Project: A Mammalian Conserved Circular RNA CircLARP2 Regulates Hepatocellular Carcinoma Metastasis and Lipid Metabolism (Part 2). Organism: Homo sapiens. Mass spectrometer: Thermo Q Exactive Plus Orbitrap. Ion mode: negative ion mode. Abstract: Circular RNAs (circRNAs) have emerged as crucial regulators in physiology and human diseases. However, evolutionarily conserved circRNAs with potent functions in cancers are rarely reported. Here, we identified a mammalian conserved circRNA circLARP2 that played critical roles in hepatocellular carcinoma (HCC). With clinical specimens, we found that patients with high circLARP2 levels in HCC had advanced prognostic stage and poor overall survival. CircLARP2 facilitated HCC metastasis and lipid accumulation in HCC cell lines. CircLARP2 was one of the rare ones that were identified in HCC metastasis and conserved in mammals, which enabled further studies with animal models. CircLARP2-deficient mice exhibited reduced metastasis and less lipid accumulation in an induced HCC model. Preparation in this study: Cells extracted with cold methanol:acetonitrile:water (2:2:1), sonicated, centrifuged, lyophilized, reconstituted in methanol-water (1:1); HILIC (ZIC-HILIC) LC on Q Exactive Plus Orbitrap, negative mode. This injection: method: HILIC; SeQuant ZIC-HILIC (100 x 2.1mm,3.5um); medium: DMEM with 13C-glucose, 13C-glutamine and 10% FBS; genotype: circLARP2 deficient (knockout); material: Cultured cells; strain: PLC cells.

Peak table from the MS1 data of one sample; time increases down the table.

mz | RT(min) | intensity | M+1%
298.887 | 11.11 | 1.7e5 | -
364.877 | 11.11 | 1.4e5 | -
392.865 | 11.11 | 1.8e5 | -
129.976 | 11.12 | 8.6e5 | -
714.844 | 11.12 | 7.7e5 | -
590.902 | 11.12 | 3.0e5 | -
628.890 | 11.12 | 2.1e5 | -
636.828 | 11.12 | 1.8e5 | -
568.840 | 11.12 | 1.6e5 | -
741.863 | 11.12 | 1.5e5 | -
852.817 | 11.13 | 1.4e5 | -
810.819 | 11.13 | 1.3e5 | -
860.848 | 11.14 | 8.8e5 | 18
648.853 | 11.14 | 3.2e5 | -
296.890 | 11.14 | 2.4e5 | -
646.856 | 11.15 | 9.0e5 | -
129.976 | 11.15 | 7.6e5 | -
308.916 | 11.15 | 7.1e5 | 6
240.929 | 11.15 | 6.3e5 | -
928.835 | 11.15 | 5.7e5 | -
333.938 | 11.15 | 5.7e5 | -
424.928 | 11.15 | 4.4e5 | -
376.903 | 11.15 | 4.3e5 | -
401.925 | 11.15 | 4.1e5 | -
492.915 | 11.15 | 4.1e5 | -
580.866 | 11.15 | 3.9e5 | -
537.900 | 11.15 | 3.3e5 | -
605.888 | 11.15 | 2.9e5 | -
560.902 | 11.15 | 2.9e5 | -
454.927 | 11.15 | 2.7e5 | -
996.823 | 11.15 | 2.6e5 | -
215.921 | 11.15 | 2.0e5 | -
758.866 | 11.15 | 1.3e5 | -
432.865 | 11.15 | 1.4e5 | -
793.864 | 11.16 | 2.3e5 | -
132.868 | 11.17 | 6.4e5 | -
512.878 | 11.17 | 4.2e5 | -
172.941 | 11.17 | 1.6e5 | -
132.868 | 11.20 | 6.7e5 | -
160.892 | 11.20 | 4.4e5 | -
469.913 | 11.20 | 4.1e5 | -
356.940 | 11.20 | 4.0e5 | -
318.952 | 11.20 | 3.6e5 | -
658.889 | 11.20 | 1.4e5 | -
288.953 | 11.20 | 4.6e5 | -
725.876 | 11.20 | 2.7e5 | 43
673.875 | 11.20 | 2.1e5 | -
784.829 | 11.20 | 1.7e5 | -
136.863 | 11.22 | 2.1e5 | -
924.676 | 11.22 | 1.3e5 | 59
862.709 | 11.22 | 4.9e5 | 57
856.689 | 11.22 | 4.7e5 | 63
866.723 | 11.22 | 3.5e5 | 51
878.763 | 11.22 | 2.6e5 | 57
874.750 | 11.22 | 2.6e5 | 72
870.736 | 11.22 | 2.3e5 | 65
942.635 | 11.22 | 1.9e5 | -
948.655 | 11.22 | 1.6e5 | 63
223.798 | 11.23 | 2.0e5 | -
589.901 | 11.27 | 6.0e5 | -
782.831 | 11.27 | 5.0e5 | -
263.012 | 11.27 | 2.4e5 | -
331.000 | 11.27 | 1.5e5 | -
918.807 | 11.28 | 2.5e5 | -
265.950 | 11.29 | 4.5e5 | -
444.891 | 11.29 | 4.3e5 | -
716.841 | 11.29 | 2.5e5 | -
386.940 | 11.31 | 2.8e5 | -
129.976 | 11.31 | 7.5e5 | -
132.868 | 11.34 | 7.0e5 | -
859.692 | 11.37 | 8.0e5 | 51
927.679 | 11.37 | 4.0e5 | 55
995.666 | 11.37 | 2.1e5 | 54
875.745 | 11.37 | 1.5e5 | 53
863.705 | 11.37 | 1.4e5 | 57
284.878 | 11.47 | 2.4e5 | -
362.938 | 11.47 | 2.2e5 | -
188.903 | 11.47 | 1.6e5 | -
132.868 | 11.48 | 7.0e5 | -
104.954 | 11.48 | 4.4e5 | -
222.841 | 11.48 | 1.9e5 | -
113.989 | 11.48 | 5.7e5 | -
606.856 | 11.49 | 3.7e5 | -
200.859 | 11.49 | 3.2e5 | -
312.909 | 11.49 | 1.7e5 | 19
878.616 | 11.49 | 1.6e5 | 62
809.851 | 11.49 | 1.6e5 | -
498.913 | 11.49 | 1.6e5 | -
794.865 | 11.49 | 1.5e5 | -
875.606 | 11.49 | 1.5e5 | -
863.566 | 11.49 | 1.4e5 | -
470.881 | 11.55 | 4.5e5 | -
866.576 | 11.55 | 1.8e5 | -
113.981 | 11.55 | 1.5e5 | -
132.868 | 11.59 | 6.6e5 | -
132.868 | 11.65 | 6.9e5 | -
537.900 | 11.66 | 5.3e5 | -
430.925 | 11.66 | 2.1e5 | -
810.819 | 11.66 | 1.4e5 | -
742.832 | 11.66 | 1.7e5 | -
197.963 | 11.67 | 3.3e5 | -
673.876 | 11.67 | 2.7e5 | -
568.840 | 11.67 | 2.2e5 | -
298.887 | 11.67 | 1.9e5 | -
119.947 | 11.67 | 1.4e5 | -
533.292 | 11.68 | 8.1e5 | -
538.869 | 11.68 | 4.7e5 | -
674.844 | 11.68 | 2.8e5 | -
669.267 | 11.68 | 2.7e5 | 39
364.877 | 11.68 | 1.5e5 | -
929.839 | 11.68 | 1.4e5 | -
601.279 | 11.69 | 2.6e5 | -
986.794 | 11.70 | 2.1e5 | -
392.865 | 11.70 | 1.4e5 | -
132.868 | 11.71 | 6.3e5 | -
737.254 | 11.72 | 1.8e5 | -
852.817 | 11.73 | 1.6e5 | -
534.295 | 11.73 | 2.3e5 | -
511.885 | 11.73 | 1.7e5 | -
443.898 | 11.73 | 1.4e5 | -
694.636 | 11.78 | 6.1e5 | 52
700.657 | 11.78 | 3.3e5 | 62
704.670 | 11.78 | 2.9e5 | -
711.693 | 11.78 | 2.6e5 | -
699.653 | 11.78 | 2.2e5 | -
780.582 | 11.78 | 2.2e5 | 52
716.709 | 11.78 | 1.9e5 | -
796.636 | 11.78 | 1.7e5 | -
132.868 | 11.79 | 7.6e5 | -
708.683 | 11.79 | 3.7e5 | 67
706.676 | 11.79 | 3.3e5 | 68
712.697 | 11.79 | 3.0e5 | 64
698.650 | 11.79 | 3.7e5 | -
705.673 | 11.79 | 1.8e5 | -
703.667 | 11.79 | 1.5e5 | -
720.723 | 11.79 | 1.4e5 | -
722.730 | 11.79 | 1.4e5 | 58
718.716 | 11.79 | 1.4e5 | -
792.622 | 11.80 | 1.5e5 | 62
716.841 | 11.82 | 3.0e5 | -
307.922 | 11.82 | 1.6e5 | -
580.866 | 11.84 | 5.5e5 | 15
918.807 | 11.84 | 3.6e5 | -
894.842 | 11.84 | 1.6e5 | -
996.823 | 11.85 | 3.6e5 | -
249.041 | 11.85 | 3.5e5 | -
215.921 | 11.85 | 1.7e5 | -
772.802 | 11.86 | 1.4e5 | -
636.828 | 11.88 | 1.7e5 | -
132.868 | 11.90 | 6.1e5 | -
500.853 | 11.91 | 2.3e5 | -
726.877 | 11.91 | 1.7e5 | -
104.954 | 11.92 | 4.9e5 | -
296.890 | 11.92 | 2.8e5 | -
628.890 | 11.92 | 2.6e5 | -
696.877 | 11.94 | 1.6e5 | -
250.965 | 11.94 | 3.7e5 | -
308.916 | 11.96 | 8.0e5 | -
134.865 | 11.96 | 4.7e5 | -
579.872 | 12.01 | 1.6e5 | -
454.927 | 12.01 | 3.4e5 | -
741.863 | 12.01 | 2.0e5 | -
826.854 | 12.01 | 2.0e5 | -
782.832 | 12.03 | 6.8e5 | -
657.889 | 12.03 | 4.5e5 | -
648.854 | 12.03 | 3.8e5 | -
181.976 | 12.03 | 2.5e5 | -
704.815 | 12.03 | 1.7e5 | -
386.940 | 12.05 | 3.0e5 | -
228.903 | 12.05 | 1.6e5 | -
104.954 | 12.08 | 4.8e5 | -
821.840 | 12.10 | 1.5e5 | -
385.939 | 12.11 | 7.8e5 | -
787.846 | 12.11 | 1.5e5 | -
132.868 | 12.12 | 7.6e5 | -
889.581 | 12.12 | 1.6e5 | 80
714.844 | 12.12 | 9.1e5 | -
110.976 | 12.12 | 2.3e5 | -
502.850 | 12.12 | 1.4e5 | -
113.989 | 12.14 | 5.6e5 | -
170.944 | 12.14 | 5.4e5 | -
265.951 | 12.14 | 5.4e5 | -
263.012 | 12.14 | 3.1e5 | -
318.952 | 12.16 | 4.0e5 | -
506.931 | 12.16 | 1.5e5 | -
522.914 | 12.17 | 3.3e5 | -
172.941 | 12.17 | 2.2e5 | -
438.943 | 12.18 | 1.8e5 | -
453.926 | 12.18 | 8.5e5 | -
492.915 | 12.19 | 5.8e5 | -
444.891 | 12.19 | 4.9e5 | 8
333.938 | 12.20 | 7.4e5 | -
376.903 | 12.20 | 4.9e5 | -
560.903 | 12.20 | 4.3e5 | -
658.890 | 12.20 | 1.9e5 | -
715.847 | 12.20 | 1.5e5 | -
725.876 | 12.20 | 3.9e5 | -
370.956 | 12.20 | 2.0e5 | -
753.852 | 12.20 | 1.6e5 | -
432.865 | 12.20 | 1.6e5 | -
512.878 | 12.22 | 5.5e5 | -
861.851 | 12.22 | 1.9e5 | -
855.834 | 12.22 | 1.4e5 | -
234.981 | 12.23 | 2.2e5 | -
401.925 | 12.25 | 4.9e5 | -
850.819 | 12.25 | 4.9e5 | -
220.965 | 12.25 | 3.3e5 | -
114.990 | 12.25 | 2.4e5 | -
132.942 | 12.25 | 2.1e5 | -
928.836 | 12.25 | 7.3e5 | -
240.929 | 12.25 | 7.1e5 | -
424.928 | 12.25 | 5.4e5 | -
288.953 | 12.25 | 5.4e5 | -
469.913 | 12.25 | 4.6e5 | 9
118.030 | 12.25 | 4.5e5 | -
590.902 | 12.25 | 3.1e5 | -
758.867 | 12.25 | 2.0e5 | -
398.987 | 12.25 | 1.6e5 | -
105.046 | 12.25 | 1.6e5 | -
302.968 | 12.26 | 2.0e5 | -
356.940 | 12.29 | 5.6e5 | -
605.888 | 12.32 | 4.5e5 | -
131.944 | 12.32 | 7.7e5 | -
784.829 | 12.33 | 2.5e5 | -
331.000 | 12.37 | 2.4e5 | -
132.868 | 12.40 | 6.5e5 | -
132.868 | 12.43 | 5.9e5 | -
129.976 | 12.53 | 4.2e5 | -
117.919 | 12.56 | 2.6e5 | -
881.519 | 12.56 | 1.7e5 | -
821.535 | 12.56 | 1.6e5 | 45
748.512 | 12.56 | 1.4e5 | -
757.543 | 12.56 | 1.4e5 | 65
777.539 | 12.60 | 2.1e5 | 43
132.868 | 12.60 | 6.6e5 | -
148.061 | 12.60 | 5.4e5 | -
121.029 | 12.60 | 3.9e5 | 8
745.503 | 12.60 | 3.1e5 | 41
751.523 | 12.60 | 2.6e5 | -
771.518 | 12.60 | 2.5e5 | 49
774.528 | 12.60 | 1.5e5 | 38
223.798 | 12.61 | 1.4e5 | -
954.532 | 12.68 | 6.7e5 | 53
900.592 | 12.68 | 4.6e5 | -
893.568 | 12.68 | 3.8e5 | -
158.986 | 12.68 | 2.6e5 | -
132.868 | 12.69 | 6.7e5 | -
121.029 | 12.69 | 4.1e5 | -
118.030 | 12.69 | 4.1e5 | -
952.525 | 12.69 | 2.1e5 | -
902.598 | 12.69 | 2.0e5 | 45
223.798 | 12.69 | 1.5e5 | -
221.800 | 12.69 | 1.3e5 | -
148.061 | 12.71 | 5.3e5 | -
892.564 | 12.71 | 3.3e5 | -
217.952 | 12.71 | 1.6e5 | -
896.578 | 12.72 | 6.1e5 | 71
894.571 | 12.72 | 5.1e5 | 86
899.588 | 12.72 | 3.6e5 | -
951.522 | 12.72 | 3.3e5 | -
953.529 | 12.72 | 1.6e5 | -
898.585 | 12.75 | 6.2e5 | -
873.573 | 12.75 | 4.2e5 | -
869.559 | 12.76 | 7.1e5 | -
865.546 | 12.76 | 3.5e5 | -
867.552 | 12.77 | 5.9e5 | -
121.029 | 12.79 | 3.6e5 | -
938.550 | 12.82 | 1.6e5 | -
929.520 | 12.82 | 1.4e5 | -
871.566 | 12.86 | 6.2e5 | -
866.549 | 12.86 | 6.1e5 | -
874.577 | 12.86 | 4.4e5 | 38
117.919 | 12.86 | 2.8e5 | -
928.517 | 12.86 | 2.7e5 | -
925.506 | 12.86 | 1.9e5 | 73
940.561 | 12.86 | 1.5e5 | 47
936.543 | 12.86 | 1.4e5 | -
132.868 | 12.87 | 5.0e5 | -
148.061 | 12.91 | 4.9e5 | -
132.868 | 12.91 | 4.6e5 | -
132.868 | 12.98 | 6.1e5 | -
442.894 | 12.98 | 2.4e5 | -
105.046 | 12.98 | 1.5e5 | -
129.976 | 12.99 | 2.9e5 | -
121.029 | 13.00 | 4.0e5 | 8
724.873 | 13.00 | 1.9e5 | -
842.551 | 13.00 | 1.7e5 | -
453.926 | 13.01 | 1.4e5 | -
223.798 | 13.07 | 2.1e5 | -
221.800 | 13.07 | 1.5e5 | -
838.535 | 13.12 | 2.5e5 | -
836.528 | 13.15 | 7.6e5 | -
783.567 | 13.15 | 2.8e5 | 62
845.560 | 13.15 | 2.6e5 | -
843.555 | 13.15 | 2.3e5 | -
793.601 | 13.15 | 1.8e5 | -
849.576 | 13.15 | 1.6e5 | -
859.535 | 13.17 | 8.6e5 | -
776.543 | 13.17 | 7.7e5 | 48
283.264 | 13.17 | 7.6e5 | -
874.544 | 13.17 | 5.5e5 | 52
833.520 | 13.17 | 4.8e5 | 54
871.534 | 13.17 | 4.6e5 | 54
846.563 | 13.17 | 4.3e5 | 53
837.533 | 13.17 | 3.8e5 | -
844.558 | 13.17 | 3.6e5 | -
787.581 | 13.17 | 3.3e5 | 79
785.574 | 13.17 | 3.2e5 | -
753.538 | 13.17 | 2.8e5 | -
791.594 | 13.17 | 2.7e5 | -
912.563 | 13.17 | 2.6e5 | -
747.518 | 13.17 | 2.4e5 | 55
759.558 | 13.17 | 2.4e5 | 57
882.572 | 13.17 | 2.4e5 | -
884.579 | 13.17 | 2.3e5 | -
763.572 | 13.17 | 2.3e5 | 53
850.578 | 13.17 | 2.1e5 | -
810.529 | 13.17 | 2.0e5 | 63
839.542 | 13.17 | 1.9e5 | -
757.552 | 13.17 | 1.7e5 | -
818.538 | 13.17 | 1.6e5 | 76
930.533 | 13.17 | 1.5e5 | 40
909.550 | 13.17 | 1.4e5 | 60
822.555 | 13.17 | 1.4e5 | -
758.555 | 13.17 | 1.4e5 | -
795.608 | 13.17 | 1.4e5 | 42
821.553 | 13.17 | 1.4e5 | -
902.567 | 13.17 | 1.4e5 | 40
852.586 | 13.17 | 1.3e5 | -
755.545 | 13.18 | 1.3e5 | -
786.577 | 13.19 | 1.8e5 | -
148.061 | 13.23 | 3.9e5 | 7
132.868 | 13.25 | 4.7e5 | -
880.565 | 13.26 | 1.6e5 | -
876.553 | 13.27 | 2.0e5 | -
883.576 | 13.29 | 1.4e5 | -
148.061 | 13.32 | 5.0e5 | -
132.868 | 13.35 | 4.4e5 | -
911.566 | 13.35 | 1.9e5 | -
850.545 | 13.35 | 1.6e5 | -
255.233 | 13.37 | 6.0e5 | -
786.531 | 13.42 | 2.6e5 | -
772.553 | 13.44 | 1.5e5 | -
760.514 | 13.45 | 3.4e5 | 52
229.020 | 13.45 | 2.3e5 | -
820.550 | 13.45 | 2.1e5 | 75
916.585 | 13.45 | 1.6e5 | 55
812.545 | 13.45 | 1.4e5 | -
774.562 | 13.48 | 1.5e5 | -
130.955 | 13.49 | 1.7e5 | -
762.520 | 13.51 | 1.4e5 | -
795.537 | 13.52 | 2.5e5 | -
797.543 | 13.52 | 1.7e5 | 48
773.559 | 13.52 | 1.7e5 | -
794.534 | 13.53 | 4.9e5 | -
789.545 | 13.53 | 2.2e5 | -
771.550 | 13.53 | 1.4e5 | -
764.527 | 13.54 | 1.7e5 | -
125.900 | 13.54 | 1.6e5 | -
192.882 | 13.55 | 1.7e5 | -
191.884 | 13.55 | 1.9e5 | -
775.566 | 13.55 | 1.3e5 | -
132.942 | 13.56 | 2.0e5 | -
117.919 | 13.56 | 3.7e5 | -
763.524 | 13.56 | 2.9e5 | -
293.179 | 13.56 | 2.0e5 | -
206.898 | 13.56 | 1.8e5 | -
200.940 | 13.56 | 1.8e5 | -
284.267 | 13.56 | 1.5e5 | -
202.939 | 13.57 | 3.1e5 | -
139.007 | 13.58 | 3.1e5 | -
131.944 | 13.59 | 7.2e5 | 14
172.908 | 13.59 | 6.4e5 | -
204.940 | 13.59 | 4.2e5 | -
110.976 | 13.59 | 3.8e5 | -
117.919 | 13.59 | 3.6e5 | -
194.883 | 13.59 | 2.5e5 | -
788.546 | 13.59 | 2.5e5 | -
159.979 | 13.59 | 2.2e5 | -
203.941 | 13.59 | 2.0e5 | -
113.926 | 13.59 | 1.8e5 | -
205.899 | 13.59 | 1.7e5 | -
791.554 | 13.59 | 1.5e5 | -
148.061 | 13.59 | 5.7e5 | -
198.942 | 13.60 | 3.0e5 | -
353.200 | 13.60 | 1.5e5 | -
206.942 | 13.60 | 1.9e5 | -
182.057 | 13.61 | 6.4e5 | -
159.030 | 13.61 | 1.8e5 | -
175.909 | 13.62 | 7.1e5 | -
213.044 | 13.62 | 3.0e5 | -
156.981 | 13.62 | 3.0e5 | -
101.924 | 13.62 | 1.4e5 | -
954.541 | 13.62 | 7.2e5 | 87
178.911 | 13.62 | 7.0e5 | -
965.578 | 13.62 | 6.4e5 | -
159.975 | 13.62 | 6.3e5 | -
905.617 | 13.62 | 5.3e5 | 72
964.574 | 13.62 | 5.3e5 | -
877.604 | 13.62 | 4.8e5 | -
